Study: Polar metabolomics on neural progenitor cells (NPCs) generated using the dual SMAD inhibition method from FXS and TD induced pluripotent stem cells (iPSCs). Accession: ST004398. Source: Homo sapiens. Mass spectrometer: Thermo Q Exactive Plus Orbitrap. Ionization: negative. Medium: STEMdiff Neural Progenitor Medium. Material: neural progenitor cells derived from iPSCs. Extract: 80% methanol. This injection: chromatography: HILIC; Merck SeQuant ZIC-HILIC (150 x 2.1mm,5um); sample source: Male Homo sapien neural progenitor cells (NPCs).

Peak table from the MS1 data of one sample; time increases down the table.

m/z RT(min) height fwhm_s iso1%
256.084 6.43 1.6e5 16 -
238.084 6.43 1.6e5 21 -
170.071 6.43 1.6e5 24 -
119.048 6.43 1.6e5 6 -
209.067 6.43 1.6e5 19 -
195.067 6.43 1.6e5 61 -
103.029 6.43 1.5e5 9 -
256.095 6.43 1.5e5 21 -
124.039 6.43 1.5e5 46 -
148.014 6.43 1.5e5 9 -
163.025 6.43 1.5e5 20 -
279.100 6.43 1.4e5 38 -
254.116 6.43 1.4e5 13 -
235.083 6.43 1.4e5 10 -
232.120 6.43 1.4e5 6 -
233.068 6.43 1.4e5 14 -
174.086 6.43 1.4e5 6 -
297.153 6.43 1.3e5 76 -
228.052 6.43 1.3e5 11 -
233.104 6.43 1.3e5 14 -
204.077 6.43 1.3e5 7 -
211.081 6.43 1.2e5 6 -
254.080 6.43 1.2e5 7 -
244.084 6.43 2.8e5 51 -
282.111 6.43 2.3e5 13 -
175.025 6.45 1.6e5 17 -
194.939 6.45 1.4e5 34 -
269.079 6.45 1.3e5 13 -
224.058 6.45 1.2e5 11 -
203.076 6.45 1.2e5 6 -
298.914 6.48 1.9e5 64 -
146.046 6.50 3.1e5 40 -
216.052 6.50 2.1e5 56 -
181.051 6.50 2.1e5 23 -
171.030 6.50 1.6e5 24 -
167.045 6.50 1.5e5 13 -
241.120 6.50 1.5e5 14 -
245.115 6.50 1.4e5 43 -
162.041 6.50 1.3e5 9 -
162.959 6.52 2.9e5 37 -
106.036 6.52 2.6e5 9 -
168.077 6.52 2.3e5 31 -
122.024 6.52 2.2e5 81 -
186.041 6.52 2.1e5 33 -
122.966 6.52 2.0e5 41 -
176.065 6.52 1.9e5 56 -
85.003 6.52 1.8e5 17 -
148.070 6.52 1.6e5 10 -
83.032 6.52 1.6e5 13 -
192.088 6.52 1.5e5 10 -
179.093 6.52 1.5e5 31 -
163.050 6.52 1.4e5 33 -
96.019 6.52 1.4e5 10 -
110.071 6.52 1.4e5 9 -
217.109 6.52 1.3e5 6 -
134.046 6.55 2.5e5 60 -
199.098 6.55 1.7e5 16 -
195.051 6.55 1.6e5 38 -
122.043 6.55 1.4e5 6 -
142.050 6.57 1.4e5 28 -
103.039 6.57 1.3e5 26 -
172.046 6.59 2.0e5 11 -
376.118 6.60 1.5e5 20 22
251.101 6.62 2.2e5 9 -
143.070 6.62 1.5e5 21 -
171.102 6.62 1.5e5 20 -
93.027 6.62 1.4e5 10 -
204.077 6.62 1.2e5 7 -
317.099 6.64 2.3e5 10 12
94.037 6.64 1.9e5 54 -
130.050 6.64 1.4e5 7 -
201.041 6.64 1.4e5 7 -
142.061 6.64 1.2e5 9 -
96.976 6.69 2.9e5 115 -
105.018 6.69 2.0e5 18 -
140.985 6.71 3.3e5 51 -
115.002 6.71 1.6e5 23 -
317.112 6.71 1.6e5 11 -
429.152 6.71 1.2e5 24 -
76.003 6.74 6.8e5 26 -
112.984 6.74 2.4e5 111 -
106.036 6.74 2.3e5 21 -
188.082 6.74 2.0e5 28 -
170.071 6.74 1.8e5 20 -
174.030 6.74 1.6e5 21 -
93.027 6.74 1.5e5 34 -
236.005 6.74 1.4e5 31 -
215.104 6.74 1.4e5 26 -
192.088 6.74 1.4e5 13 -
166.025 6.74 1.4e5 14 -
125.054 6.74 1.3e5 7 -
187.108 6.74 1.3e5 7 -
383.123 6.74 6.8e5 10 19
405.105 6.74 2.1e5 10 22
202.048 6.76 1.2e6 16 -
354.032 6.76 3.1e5 11 15
156.040 6.76 1.8e5 18 -
391.155 6.76 1.6e5 11 -
354.083 6.76 1.6e5 13 16
157.086 6.76 1.6e5 70 -
120.032 6.76 1.3e5 6 -
242.041 6.78 3.5e5 16 9
122.054 6.78 2.3e5 47 -
124.058 6.78 1.6e5 9 -
308.013 6.78 1.5e5 17 -
119.048 6.78 1.3e5 7 -
203.076 6.81 1.4e5 7 -
126.066 6.81 1.2e5 9 -
135.970 6.83 1.2e5 14 -
73.015 6.85 2.2e5 47 -
221.104 6.85 1.5e5 52 -
107.049 6.88 3.5e5 188 -
223.073 6.88 3.2e5 56 -
197.057 6.88 2.2e5 13 -
121.003 6.88 2.1e5 24 -
173.956 6.88 2.0e5 71 -
204.052 6.88 1.9e5 20 -
167.045 6.88 1.6e5 23 -
76.969 6.90 1.2e6 50 -
170.996 6.90 1.2e6 16 -
154.946 6.90 4.3e5 76 -
201.041 6.90 1.3e5 10 -
198.041 6.90 1.2e5 11 -
200.057 6.93 6.0e5 87 -
106.036 6.93 2.3e5 11 -
131.043 6.93 2.3e5 58 -
186.041 6.93 2.0e5 18 -
131.060 6.93 2.0e5 46 -
124.039 6.93 1.8e5 41 -
149.071 6.93 1.8e5 53 -
181.051 6.93 1.8e5 24 -
110.071 6.93 1.6e5 26 -
141.020 6.93 1.6e5 24 -
188.046 6.93 1.5e5 20 -
156.030 6.93 1.4e5 9 -
219.052 6.93 1.4e5 10 -
119.048 6.93 1.3e5 6 -
148.014 6.93 1.2e5 6 -
162.959 6.95 2.9e5 28 -
186.066 6.95 1.9e5 36 -
125.054 6.95 1.5e5 20 -
199.081 6.95 1.4e5 14 -
91.039 6.97 1.7e5 31 -
143.070 6.97 1.5e5 27 -
180.957 6.97 1.4e5 7 -
140.964 6.97 1.3e5 14 -
348.087 7.02 1.9e5 10 -
85.039 7.02 1.9e5 23 -
96.019 7.02 1.3e5 7 -
101.034 7.04 1.6e5 88 -
115.002 7.04 1.5e5 16 -
268.104 7.05 1.4e5 13 -
106.043 7.07 3.1e5 11 -
125.071 7.07 2.6e5 37 -
174.041 7.07 2.5e5 70 -
175.025 7.07 2.0e5 26 -
169.097 7.07 1.9e5 93 -
222.098 7.07 1.9e5 10 -
199.098 7.07 1.8e5 36 -
103.998 7.07 1.7e5 51 -
192.088 7.07 1.7e5 33 -
209.067 7.07 1.5e5 33 -
171.102 7.07 1.5e5 24 -
126.066 7.07 1.4e5 7 -
148.014 7.07 1.3e5 6 -
165.066 7.07 1.3e5 6 -
199.081 7.07 1.3e5 14 -
256.120 7.07 1.3e5 30 -
347.026 7.09 4.3e5 20 10
137.060 7.09 3.2e5 107 -
206.103 7.09 2.6e5 17 -
102.055 7.09 2.1e5 33 -
257.079 7.09 2.0e5 7 -
163.069 7.09 1.9e5 23 -
151.069 7.09 1.7e5 20 -
88.003 7.09 1.6e5 23 -
148.070 7.09 1.6e5 27 -
103.029 7.09 1.6e5 20 -
282.034 7.09 1.3e5 13 -
383.047 7.09 1.2e5 21 -
113.023 7.12 3.4e5 14 -
209.030 7.12 2.0e5 30 -
379.069 7.12 1.6e5 14 14
194.939 7.12 1.3e5 13 -
366.109 7.12 1.3e5 10 -
367.105 7.14 4.9e5 9 16
283.030 7.14 3.8e5 13 -
361.007 7.14 3.2e5 13 13
185.111 7.14 1.6e5 11 -
78.958 7.14 1.3e5 23 -
290.088 7.14 2.7e5 11 -
74.992 7.16 2.3e5 83 -
322.083 7.16 2.2e5 11 -
103.039 7.16 1.4e5 20 -
327.057 7.19 8.8e5 13 14
205.159 7.19 2.6e5 120 -
279.053 7.19 1.4e5 7 -
323.079 7.19 7.9e5 10 12
239.003 7.19 3.1e5 10 -
334.992 7.21 2.1e5 10 -
